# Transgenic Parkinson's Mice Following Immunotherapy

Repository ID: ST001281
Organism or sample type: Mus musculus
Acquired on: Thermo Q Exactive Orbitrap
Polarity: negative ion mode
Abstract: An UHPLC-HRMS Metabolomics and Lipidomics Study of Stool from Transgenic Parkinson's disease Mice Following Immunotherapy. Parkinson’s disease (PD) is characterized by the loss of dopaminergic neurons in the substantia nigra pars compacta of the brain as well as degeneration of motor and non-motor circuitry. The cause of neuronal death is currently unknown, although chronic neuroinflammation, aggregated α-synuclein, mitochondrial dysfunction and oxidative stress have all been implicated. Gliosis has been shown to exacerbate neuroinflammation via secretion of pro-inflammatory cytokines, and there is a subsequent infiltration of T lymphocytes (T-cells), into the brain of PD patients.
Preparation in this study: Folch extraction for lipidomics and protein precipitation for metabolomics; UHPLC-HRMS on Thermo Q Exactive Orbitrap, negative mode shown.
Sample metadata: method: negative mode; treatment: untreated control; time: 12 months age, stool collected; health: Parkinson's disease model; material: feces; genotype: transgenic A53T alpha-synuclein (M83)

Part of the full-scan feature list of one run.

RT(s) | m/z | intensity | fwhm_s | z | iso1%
640 | 384.857 | 2.3e4 | 6 | - | -
640 | 657.074 | 1.7e4 | 11 | - | -
641 | 248.926 | 2.6e4 | 7 | - | -
641 | 384.871 | 2.0e4 | 8 | - | -
641 | 384.999 | 1.7e4 | 4 | - | -
641 | 248.974 | 6.1e4 | 15 | - | -
641 | 248.994 | 2.2e4 | 4 | - | -
641 | 521.009 | 1.4e4 | 2 | - | -
644 | 248.916 | 3.3e4 | 4 | - | -
644 | 521.033 | 2.3e4 | 8 | - | -
644 | 248.932 | 1.7e4 | 10 | - | -
644 | 227.014 | 1.7e4 | 9 | - | -
644 | 226.942 | 1.5e4 | 8 | - | -
644 | 384.880 | 1.3e4 | 4 | - | -
645 | 384.850 | 2.4e4 | 4 | - | -
645 | 520.776 | 2.0e4 | 3 | - | -
645 | 766.619 | 1.7e4 | 10 | 1 | 53
646 | 669.063 | 1.3e4 | 82 | - | -
647 | 384.865 | 1.9e4 | 6 | - | -
647 | 248.936 | 1.5e4 | 11 | - | -
647 | 384.888 | 1.3e4 | 3 | - | -
648 | 248.994 | 2.4e4 | 2 | - | -
648 | 384.999 | 2.0e4 | 2 | - | -
649 | 384.827 | 1.4e4 | 22 | - | -
650 | 385.009 | 2.8e4 | 4 | - | -
650 | 521.026 | 2.1e4 | 4 | - | -
652 | 248.994 | 2.1e4 | 2 | - | -
652 | 384.999 | 1.7e4 | 2 | - | -
652 | 249.013 | 1.5e4 | 8 | - | -
652 | 905.714 | 1.3e4 | 10 | - | -
653 | 384.852 | 2.1e4 | 8 | - | -
655 | 248.982 | 2.3e4 | 11 | - | -
655 | 384.976 | 2.1e4 | 64 | - | -
656 | 227.014 | 1.6e4 | 27 | - | -
656 | 904.712 | 2.5e4 | 11 | - | -
656 | 1202.793 | 1.4e4 | 48 | - | -
658 | 797.633 | 3.6e4 | 11 | - | -
658 | 728.643 | 3.2e4 | 11 | 1 | 59
660 | 385.018 | 2.7e4 | 7 | - | -
660 | 248.974 | 5.9e4 | 11 | - | -
660 | 248.924 | 2.4e4 | 4 | - | -
660 | 248.994 | 2.1e4 | 9 | - | -
660 | 385.000 | 1.7e4 | 4 | - | -
661 | 1021.755 | 1.3e4 | 14 | - | -
661 | 384.861 | 2.4e4 | 8 | - | -
661 | 521.040 | 2.1e4 | 7 | - | -
663 | 226.964 | 1.3e4 | 6 | - | -
664 | 248.920 | 3.6e4 | 7 | - | -
664 | 249.003 | 3.6e4 | 17 | - | -
664 | 384.854 | 2.9e4 | 6 | - | -
664 | 385.016 | 2.8e4 | 13 | - | -
664 | 520.781 | 2.3e4 | 7 | - | -
664 | 521.032 | 2.2e4 | 8 | - | -
664 | 226.942 | 1.7e4 | 7 | - | -
664 | 248.974 | 6.1e4 | 5 | - | -
664 | 1020.750 | 1.8e4 | 13 | - | -
666 | 248.936 | 1.4e4 | 7 | - | -
667 | 248.993 | 1.5e4 | 3 | - | -
667 | 226.994 | 1.4e4 | 186 | - | -
667 | 248.920 | 3.0e4 | 2 | - | -
667 | 249.014 | 1.3e4 | 4 | - | -
668 | 520.788 | 1.5e4 | 5 | - | -
669 | 521.042 | 1.7e4 | 7 | - | -
670 | 734.613 | 3.9e4 | 11 | 1 | 28
670 | 665.621 | 2.2e4 | 11 | 1 | 48
672 | 384.859 | 2.2e4 | 9 | - | -
672 | 1210.746 | 1.3e4 | 15 | - | -
674 | 248.932 | 1.6e4 | 7 | - | -
674 | 248.993 | 1.6e4 | 9 | - | -
674 | 248.915 | 1.7e4 | 4 | - | -
675 | 248.927 | 2.8e4 | 14 | - | -
675 | 248.936 | 1.3e4 | 9 | - | -
676 | 385.006 | 2.1e4 | 4 | - | -
676 | 384.851 | 1.8e4 | 3 | - | -
676 | 227.010 | 1.3e4 | 4 | - | -
677 | 780.635 | 5.9e4 | 12 | 1 | 51
677 | 248.922 | 3.1e4 | 3 | - | -
677 | 226.943 | 1.4e4 | 14 | - | -
678 | 248.974 | 6.7e4 | 13 | - | -
678 | 712.647 | 1.9e4 | 11 | - | -
680 | 385.015 | 2.7e4 | 5 | - | -
680 | 521.033 | 2.1e4 | 3 | - | -
680 | 248.931 | 1.6e4 | 5 | - | -
681 | 384.864 | 2.2e4 | 5 | - | -
681 | 227.015 | 1.6e4 | 8 | - | -
682 | 248.994 | 1.9e4 | 3 | - | -
683 | 248.927 | 2.3e4 | 3 | - | -
684 | 384.857 | 2.9e4 | 10 | - | -
684 | 226.944 | 1.7e4 | 9 | - | -
684 | 248.986 | 1.6e4 | 21 | - | -
685 | 520.788 | 1.9e4 | 5 | - | -
686 | 248.920 | 3.9e4 | 5 | - | -
686 | 300.068 | 2.2e4 | 7 | - | -
686 | 384.895 | 1.7e4 | 12 | - | -
686 | 520.848 | 1.5e4 | 64 | - | -
686 | 385.019 | 2.0e4 | 6 | - | -
686 | 248.990 | 1.7e4 | 8 | - | -
687 | 918.727 | 3.2e4 | 12 | - | -
687 | 248.997 | 2.8e4 | 8 | - | -
687 | 385.007 | 2.1e4 | 8 | - | -
